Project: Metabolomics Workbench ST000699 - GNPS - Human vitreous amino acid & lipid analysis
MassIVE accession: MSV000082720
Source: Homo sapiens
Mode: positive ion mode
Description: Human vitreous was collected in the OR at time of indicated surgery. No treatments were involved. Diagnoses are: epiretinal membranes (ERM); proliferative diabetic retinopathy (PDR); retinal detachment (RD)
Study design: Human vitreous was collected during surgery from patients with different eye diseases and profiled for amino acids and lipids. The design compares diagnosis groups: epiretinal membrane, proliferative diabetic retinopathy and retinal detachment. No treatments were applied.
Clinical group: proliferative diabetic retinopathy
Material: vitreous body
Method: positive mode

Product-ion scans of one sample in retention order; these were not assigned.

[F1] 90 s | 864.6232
89.0557,1.78|133.0830,10.52|679.4164,11.36|847.3707,5.49|864.6325,100.00

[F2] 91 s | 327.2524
57.0752,16.06|59.0634,6.94|98.9844,4.57|119.0881,29.73|127.1088,2.59|128.9461,3.91|149.1301,2.81|152.0625,7.80|184.9882,1.56|215.0265,5.06|215.0679,1.69|220.8950,3.42|227.0923,15.59|229.1017,6.96|233.0360,10.53|244.9346,1.80|267.1637,100.00|267.1906,1.88|268.1626,9.28|268.1790,5.65|269.9372,7.55|285.1765,45.32|309.2269,6.06|310.2192,8.09|310.2391,15.19|327.2485,82.29

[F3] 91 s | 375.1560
129.0663,6.71|142.0765,41.41|157.1000,80.96|173.0589,67.38|225.0878,35.03|229.9287,8.96|256.9633,48.27|270.9573,9.72|274.1704,26.10|375.1530,100.00

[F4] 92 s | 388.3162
59.0630,78.08|61.0732,3.05|88.1131,9.75|89.0536,2.45|129.0541,12.44|133.0864,13.49|147.0665,1.57|259.1915,6.27|267.1572,14.86|268.1685,10.63|286.1681,2.20|286.9745,8.80|371.2281,27.54|371.3056,17.52|371.3355,2.50|388.3170,100.00

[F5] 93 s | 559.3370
59.0636,16.50|59.0743,2.42|88.1131,1.65|133.0856,0.67|353.1887,0.55|373.2360,2.26|374.2267,0.57|374.2458,1.70|430.0753,1.21|437.0798,0.61|469.2501,2.85|527.3026,4.03|542.2134,20.24|559.3376,100.00

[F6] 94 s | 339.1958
98.9762,8.18|105.0731,4.29|133.0645,57.47|133.1020,1.35|156.0979,1.10|158.9954,13.10|172.9433,1.54|177.0077,5.01|177.0136,1.17|180.9727,1.58|189.1269,100.00|208.0753,1.69|219.0189,10.22|256.9628,6.34|278.9683,1.47|280.9023,1.47|339.1972,5.55

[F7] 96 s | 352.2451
81.0199,21.36|88.1145,3.48|94.0266,10.64|108.0418,2.89|136.0732,22.20|149.0280,1.70|150.0889,10.61|164.1054,6.35|165.1105,64.75|178.1150,2.47|179.1251,9.91|180.1007,3.11|192.0995,17.32|192.1335,7.70|193.1083,8.18|193.1449,10.02|194.1147,87.70|206.1638,2.66|207.1558,10.56|210.1145,23.77|222.1458,7.59|235.1975,1.42|236.1604,36.47|250.1750,4.39|306.2427,28.69|350.2282,16.70|350.2427,5.20|352.2427,100.00

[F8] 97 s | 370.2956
71.0877,4.04|119.0859,1.92|121.0703,3.51|123.1190,1.06|129.0721,2.90|133.0650,3.31|133.0996,3.87|141.0684,7.99|142.0765,37.43|145.1057,1.54|157.1014,100.00|159.9547,1.21|161.0956,1.22|165.0916,3.08|185.1313,2.82|203.1087,5.69|203.1438,20.61|209.1136,1.38|227.1286,12.92|335.2900,12.85|353.2686,6.43

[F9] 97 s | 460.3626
71.0525,2.26|71.0834,2.26|109.1014,2.80|119.0871,4.39|127.1116,6.05|135.0851,4.68|155.1400,5.02|249.1170,4.24|271.1896,42.48|295.1186,6.92|299.1949,4.64|299.2200,84.28|299.2401,6.97|327.2511,59.86|338.9629,4.94|355.2806,50.24|363.3132,11.52|383.3253,10.52|415.2159,8.21|419.1912,8.25|425.3628,8.31|443.2580,22.61|443.3308,8.48|460.3608,100.00

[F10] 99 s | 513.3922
89.0614,24.35|90.0641,4.51|133.0861,41.53|134.0885,12.04|177.1115,19.19|178.1163,8.63|195.1214,2.60|221.1395,5.29|222.1428,5.60|239.1489,4.95|240.1496,2.33|283.1749,7.57|284.1790,4.91|327.1997,97.04|328.2036,100.00|496.3903,41.85|511.7705,5.44

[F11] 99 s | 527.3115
59.0620,15.53|113.0685,2.57|113.0971,15.03|467.1678,2.61|527.3104,100.00

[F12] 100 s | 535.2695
59.0628,23.52|228.9934,0.84|256.9571,2.49|361.9460,1.27|379.1008,3.24|414.9523,10.46|432.9101,0.69|432.9737,4.27|435.1716,3.12|449.1936,1.41|473.1766,2.90|477.2069,1.09|494.1232,1.11|533.5399,1.15|535.2667,100.00
